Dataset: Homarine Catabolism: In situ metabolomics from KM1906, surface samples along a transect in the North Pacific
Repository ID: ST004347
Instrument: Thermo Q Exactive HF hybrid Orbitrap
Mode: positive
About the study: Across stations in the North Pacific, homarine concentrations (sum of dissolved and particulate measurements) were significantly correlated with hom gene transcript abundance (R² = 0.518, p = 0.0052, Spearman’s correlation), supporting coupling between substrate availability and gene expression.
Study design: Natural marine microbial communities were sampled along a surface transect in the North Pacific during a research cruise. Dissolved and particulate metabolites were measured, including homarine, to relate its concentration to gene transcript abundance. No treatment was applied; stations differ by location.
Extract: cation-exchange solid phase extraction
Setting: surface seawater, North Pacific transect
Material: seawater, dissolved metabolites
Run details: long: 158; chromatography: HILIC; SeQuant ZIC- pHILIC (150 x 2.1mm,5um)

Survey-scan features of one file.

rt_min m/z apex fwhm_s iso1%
6.29 234.134 1.5e4 20 -
6.31 124.040 1.6e4 36 -
6.31 65.027 1.5e4 24 -
6.32 138.066 3.0e4 48 -
6.32 84.081 1.9e4 40 -
6.32 122.060 1.9e4 65 -
6.32 268.155 1.7e4 41 -
6.32 259.169 1.7e4 29 -
6.34 240.142 6.6e4 117 -
6.34 246.243 2.2e4 55 -
6.34 258.279 1.7e4 46 -
6.35 125.082 2.3e4 50 -
6.37 315.301 4.7e4 53 -
6.37 225.033 2.9e4 27 -
6.37 288.113 2.0e4 50 -
6.37 68.050 1.9e4 62 -
6.37 222.149 1.6e4 45 -
6.38 126.092 2.1e4 36 -
6.38 137.107 1.9e4 59 -
6.38 428.276 1.7e4 27 -
6.38 227.212 1.5e4 29 -
6.40 275.278 1.9e4 38 -
6.40 95.019 1.6e4 17 -
6.40 202.144 1.6e4 23 -
6.42 73.085 2.9e4 153 -
6.42 188.092 1.9e4 34 -
6.42 366.373 1.6e4 42 -
6.42 438.379 1.5e4 9 -
6.43 242.223 1.9e4 66 -
6.45 211.108 5.7e4 43 -
6.45 316.285 2.2e4 53 -
6.45 82.066 1.7e4 47 -
6.45 234.134 1.6e4 22 -
6.45 151.087 1.5e4 17 -
6.45 189.149 1.5e4 42 -
6.46 181.122 3.0e4 74 -
6.46 334.311 2.1e4 56 -
6.46 355.935 1.9e4 30 -
6.46 101.079 1.5e4 23 -
6.49 244.264 2.8e4 67 -
6.49 142.086 2.2e4 62 -
6.49 445.165 1.8e4 19 -
6.51 122.072 2.1e4 16 -
6.52 273.254 1.7e4 38 -
6.54 75.094 2.2e4 48 -
6.54 133.097 1.6e4 26 -
6.54 105.034 1.5e4 7 -
6.56 318.301 1.5e4 24 -
6.59 143.082 1.9e4 18 -
6.60 371.327 1.8e4 50 -
6.60 394.353 1.5e4 26 -
6.62 193.134 2.9e4 33 -
6.62 114.055 2.3e4 52 -
6.62 156.102 2.3e4 19 -
6.62 432.238 1.9e4 52 -
6.62 154.123 1.5e4 6 -
6.64 188.032 4.2e4 34 -
6.64 148.039 3.3e4 39 -
6.64 164.971 1.9e4 20 -
6.64 382.130 1.7e4 46 -
6.65 259.169 2.0e4 12 -
6.65 117.139 1.7e4 46 -
6.65 228.123 1.6e4 38 -
6.65 128.071 1.5e4 15 -
6.67 202.217 1.7e4 44 -
6.68 166.050 7.6e4 37 -
6.68 141.066 4.7e4 35 -
6.70 340.348 2.1e4 32 -
6.70 284.295 1.7e4 29 -
6.70 255.075 1.5e4 13 -
6.70 211.097 1.5e4 8 -
6.73 214.984 1.9e4 40 -
6.73 240.232 1.8e4 10 -
6.74 475.298 2.3e4 69 -
6.74 278.203 1.8e4 21 -
6.74 302.306 1.8e4 26 -
6.78 142.004 1.8e4 15 -
6.78 180.066 1.7e4 11 -
6.78 150.128 1.5e4 14 -
6.79 154.086 2.4e4 35 -
6.79 160.097 1.9e4 60 -
6.79 337.330 1.6e4 15 -
6.79 456.883 1.5e4 9 -
6.81 468.973 2.1e4 17 -
6.81 180.982 1.5e4 39 -
6.81 173.129 1.5e4 18 -
6.82 140.143 2.5e4 89 -
6.82 102.067 1.6e4 17 -
6.82 239.095 1.6e4 22 -
6.84 142.123 3.7e4 87 -
6.84 124.112 1.8e4 16 -
6.84 338.870 1.7e4 7 -
6.84 330.958 1.6e4 14 -
6.84 112.112 1.5e4 8 -
6.85 285.973 2.9e4 27 -
6.85 457.069 2.9e4 18 -
6.85 153.077 1.8e4 77 -
6.85 227.212 1.6e4 14 -
6.87 269.057 4.6e4 21 -
6.87 244.118 1.7e4 19 -
6.88 139.050 6.9e4 33 -
6.88 144.102 6.0e4 27 -
6.90 109.076 2.4e4 79 -
6.90 126.075 2.1e4 91 -
6.90 160.181 1.5e4 8 -
6.92 144.077 1.7e4 15 -
6.92 259.170 1.6e4 18 -
6.92 142.004 1.6e4 11 -
6.93 170.118 2.0e4 42 -
6.93 105.034 1.9e4 33 -
6.93 179.064 1.6e4 46 -
6.93 73.040 1.5e4 8 -
6.95 162.113 3.8e4 30 -
6.95 85.051 2.2e4 19 -
6.95 243.207 2.2e4 19 -
6.95 318.300 2.1e4 21 -
6.95 438.379 1.9e4 11 -
6.95 170.154 1.6e4 10 -
6.96 98.090 2.8e4 7 -
6.98 114.067 1.9e4 16 -
6.98 106.066 1.5e4 13 -
6.98 88.096 1.5e4 15 -
6.99 314.147 2.3e4 67 -
6.99 183.169 2.0e4 18 -
6.99 180.102 1.7e4 25 -
6.99 366.373 1.6e4 19 -
6.99 196.080 1.5e4 6 -
7.01 110.060 2.7e4 23 -
7.01 140.082 2.0e4 18 -
7.01 103.051 2.0e4 17 -
7.01 251.985 1.6e4 11 -
7.01 278.203 1.5e4 14 -
7.02 520.356 1.8e4 7 -
7.02 105.070 1.6e4 5 -
7.04 154.050 2.1e4 32 -
7.04 284.295 1.9e4 12 -
7.04 122.072 1.8e4 22 -
7.06 60.058 3.5e4 35 -
7.06 99.038 2.5e4 17 -
7.06 157.170 2.1e4 64 -
7.06 198.113 2.1e4 51 -
7.06 334.311 1.5e4 11 -
7.07 220.133 6.4e4 396 -
7.07 172.097 3.7e4 78 -
7.07 180.057 1.5e4 7 -
7.09 129.102 2.4e4 27 -
7.09 208.181 2.4e4 37 -
7.09 186.185 2.3e4 11 -
7.09 330.264 2.3e4 55 -
7.09 355.935 1.9e4 9 -
7.09 84.081 1.9e4 31 -
7.09 144.081 1.7e4 28 -
7.09 112.112 1.6e4 7 -
7.10 216.066 2.7e4 10 -
7.10 183.161 2.6e4 65 -
7.10 226.211 2.3e4 53 -
7.10 161.012 2.1e4 17 -
7.10 117.066 2.0e4 43 -
7.10 143.107 2.0e4 61 -
7.10 184.038 1.7e4 70 -
7.10 130.123 1.6e4 15 -
7.12 147.081 2.9e4 102 -
7.12 66.035 2.8e4 73 -
7.12 200.968 2.4e4 42 -
7.12 208.118 2.2e4 29 -
7.12 175.102 2.0e4 8 -
7.12 246.243 1.8e4 20 -
7.12 456.883 1.5e4 10 -
7.13 158.081 2.4e4 27 -
7.13 116.045 2.3e4 9 -
7.13 219.048 2.0e4 31 -
7.13 127.075 1.6e4 83 -
7.13 144.066 1.5e4 7 -
7.13 158.097 1.5e4 9 -
7.13 142.004 1.5e4 6 -
7.15 157.097 5.4e4 27 -
7.15 209.013 2.3e4 8 -
7.15 202.144 1.9e4 14 -
7.15 174.185 1.5e4 7 -
7.16 98.091 4.2e4 20 -
7.16 148.097 2.8e4 10 -
7.16 117.139 2.2e4 28 -
7.16 395.919 1.7e4 7 -
7.16 288.253 1.6e4 8 -
7.18 216.095 3.4e4 63 -
7.18 174.113 2.7e4 14 -
7.18 159.030 2.3e4 8 -
7.18 189.066 2.3e4 17 -
7.18 394.353 2.1e4 9 -
7.18 152.128 1.9e4 43 -
7.19 382.130 3.1e4 26 -
7.19 136.076 2.5e4 37 -
7.19 113.071 2.5e4 25 -
7.19 152.071 2.5e4 26 -
7.19 204.044 2.2e4 8 -
7.19 126.092 2.1e4 9 -
7.19 278.212 2.1e4 34 -
7.19 144.077 1.9e4 10 -
7.19 234.134 1.8e4 25 -
7.21 200.128 2.1e4 27 -
7.22 130.065 2.7e4 25 -
7.22 213.160 1.6e4 24 -
7.24 230.916 2.7e4 16 -
7.24 166.975 2.4e4 12 -
7.25 340.348 3.1e4 12 -
7.25 445.165 2.7e4 17 -
7.25 378.862 2.6e4 10 -
7.25 185.117 2.6e4 12 -
7.25 251.985 2.2e4 9 -
7.25 188.128 2.0e4 9 -
7.27 88.051 4.0e4 54 -
7.27 111.081 1.9e4 85 -
7.29 357.099 3.1e4 46 -
7.29 123.117 2.7e4 50 -
7.29 216.067 2.2e4 5 -
7.29 286.213 2.1e4 12 -
7.29 165.139 2.1e4 7 -
7.29 110.060 1.7e4 7 -
7.30 104.969 2.9e4 17 -
7.30 180.045 2.2e4 28 -
7.32 354.099 3.7e4 91 -
7.32 135.011 3.0e4 19 -
7.33 187.126 3.1e4 33 -
7.33 106.053 2.9e4 121 -
7.33 77.039 2.9e4 27 -
7.33 136.062 2.3e4 29 -
7.33 168.158 2.0e4 25 -
7.33 105.070 2.0e4 16 -
7.35 115.948 5.6e4 11 -
7.35 136.994 4.9e4 20 -
7.35 289.248 4.5e4 8 -
7.35 186.953 3.9e4 298 -
7.35 90.917 3.7e4 17 -
7.35 108.927 3.2e4 17 -
7.35 314.147 2.4e4 17 -
7.35 120.056 2.3e4 5 -
7.36 193.095 5.2e4 29 -
7.36 163.001 4.2e4 22 -
7.36 256.059 4.2e4 16 -
7.36 150.964 3.0e4 22 -
7.36 133.105 2.8e4 123 -
7.36 343.154 2.7e4 41 -
7.36 145.995 2.4e4 13 -
7.36 155.118 2.4e4 92 -
7.36 141.963 2.3e4 6 -
7.36 316.188 2.3e4 17 -
7.38 180.382 6.2e4 11 -
7.38 181.644 5.3e4 11 -
7.38 227.444 4.3e4 31 -
7.38 172.152 3.0e4 25 -
7.38 115.076 2.4e4 21 -
7.39 100.937 7.7e4 23 -
7.39 239.065 5.2e4 7 -
7.39 178.123 3.4e4 27 -
7.39 98.091 3.3e4 12 -
7.39 106.948 2.9e4 21 -
7.39 98.061 2.1e4 27 -
7.41 182.153 2.9e4 11 -
7.41 248.164 2.7e4 92 -
7.41 185.165 2.3e4 8 -
7.41 82.066 1.9e4 6 -
7.42 329.280 4.8e4 28 -
7.42 105.045 4.5e4 55 -
7.42 335.978 4.5e4 42 -
7.42 175.072 3.9e4 21 -
7.42 186.197 2.8e4 88 -
7.42 378.863 2.6e4 54 -
7.42 111.081 2.4e4 16 -
7.42 80.948 2.4e4 76 -
7.44 261.121 7.6e4 177 -
7.44 141.066 7.1e4 18 -
7.44 193.002 3.7e4 153 -
7.44 211.108 3.4e4 44 -
7.44 436.342 2.8e4 54 -
7.44 256.166 2.7e4 47 -
7.44 119.092 2.7e4 9 -
7.44 85.052 2.6e4 13 -
7.44 176.139 2.3e4 11 -
7.45 199.127 5.1e4 22 -
7.45 120.091 4.8e4 17 -
7.45 98.985 3.4e4 27 -
7.45 357.099 2.8e4 30 -
7.45 198.128 2.4e4 8 -
7.47 140.046 6.3e4 24 -
7.47 234.185 4.2e4 237 -
7.47 332.186 2.7e4 21 -
7.47 193.134 2.5e4 14 -
7.47 128.107 2.5e4 58 -
7.48 166.975 2.4e4 52 -
7.48 188.128 2.1e4 18 -
7.48 126.092 1.7e4 9 -
7.50 158.081 2.8e4 93 -
7.50 140.143 2.4e4 86 -
7.50 392.935 1.7e4 8 -
7.51 86.097 5.2e4 28 -
7.51 98.024 4.7e4 21 -
7.51 119.084 3.9e4 21 -
7.51 244.264 3.1e4 13 -
7.51 177.063 2.9e4 19 -
7.51 62.073 2.8e4 18 -
7.51 340.349 1.9e4 5 -
7.51 123.056 1.7e4 14 -
7.53 126.105 6.1e4 19 -
7.53 107.061 2.6e4 28 -
7.53 186.185 2.3e4 5 -
7.53 425.267 1.9e4 7 -
7.55 128.071 6.1e4 5 -
7.55 116.035 4.1e4 22 -
7.55 197.067 2.8e4 19 -
7.55 262.144 2.6e4 13 -
7.55 141.983 2.0e4 11 -
7.55 239.128 2.0e4 191 -
7.55 132.121 1.9e4 8 -
7.55 136.062 1.9e4 14 -
7.55 302.305 1.9e4 8 -
7.56 103.087 5.9e4 110 -
7.56 185.165 2.2e4 64 -
7.56 96.033 1.8e4 14 -
7.56 78.956 1.8e4 12 -
7.56 126.074 1.7e4 15 -
7.56 227.212 1.7e4 9 -
7.56 164.982 1.5e4 22 -
7.58 392.288 3.4e4 145 -
7.58 77.039 2.5e4 38 -
7.58 680.481 2.3e4 66 -
7.58 143.107 2.0e4 9 -
7.58 89.060 1.9e4 58 -
7.58 106.075 1.9e4 18 -
7.58 151.097 1.6e4 8 -
7.59 259.997 5.0e4 20 -
7.59 98.091 3.1e4 15 -
7.59 285.200 2.8e4 44 -
7.59 98.089 2.4e4 13 -
7.59 313.176 2.2e4 39 -
7.59 122.060 1.5e4 6 -
7.61 144.077 2.4e4 12 -
7.61 148.112 2.3e4 24 -
7.61 142.061 2.1e4 16 -
7.61 168.158 1.8e4 33 -
7.61 122.071 1.8e4 9 -
7.62 158.137 2.9e4 18 -
7.62 356.280 2.8e4 71 -
7.62 170.118 2.4e4 24 -
7.62 456.883 2.3e4 7 -
7.62 258.963 2.0e4 4 -
7.62 240.952 1.7e4 11 -
7.62 161.093 1.6e4 10 -
7.64 105.034 2.2e4 53 -
7.64 153.128 1.5e4 42 -
7.65 396.395 1.8e4 7 -
7.65 92.071 1.7e4 12 -
7.65 268.154 1.7e4 19 -
7.67 352.909 2.1e4 12 -
7.67 198.128 1.9e4 59 -
7.67 340.349 1.8e4 29 -
7.67 264.160 1.5e4 11 -
7.70 66.035 2.4e4 231 -
7.72 208.170 1.9e4 24 -
7.72 68.050 1.6e4 28 -
7.73 314.147 2.1e4 23 -
7.73 208.181 2.0e4 46 -
7.73 113.035 1.7e4 17 -
7.73 243.207 1.7e4 9 -
7.73 211.097 1.6e4 20 -
7.73 159.157 1.6e4 5 -
7.73 126.128 1.5e4 6 -
7.75 142.080 4.2e4 8 -
7.75 100.051 3.1e4 22 -
7.75 395.920 2.5e4 13 -
7.75 151.097 2.3e4 38 -
7.75 302.305 1.6e4 5 -
7.76 445.165 2.3e4 84 -
7.76 330.264 1.6e4 30 -
7.78 153.077 2.3e4 22 -
7.78 154.086 1.9e4 23 -
7.78 318.028 1.8e4 53 -
7.78 199.084 1.7e4 14 -
7.78 456.883 1.6e4 4 -
7.78 130.123 1.5e4 6 -
7.80 191.139 3.6e4 24 -
7.80 84.081 2.2e4 38 -
7.80 136.062 2.1e4 43 -
7.80 185.154 1.6e4 25 -
7.80 171.186 1.6e4 12 -
7.80 262.144 1.5e4 7 -
7.80 284.295 1.5e4 32 -
7.81 111.044 7.3e4 22 -
7.81 96.056 6.1e4 14 -
7.81 111.056 5.1e4 27 -
7.81 125.108 5.0e4 100 -
7.81 69.045 4.6e4 12 -
7.81 137.057 4.6e4 6 -
7.81 120.056 4.4e4 11 -
7.81 107.061 4.0e4 11 -
7.81 84.056 3.8e4 13 -
7.81 123.056 3.5e4 21 -
7.81 141.034 3.5e4 23 -
7.81 97.051 3.4e4 6 -
7.81 295.058 2.5e4 17 -
7.81 244.264 2.2e4 40 -
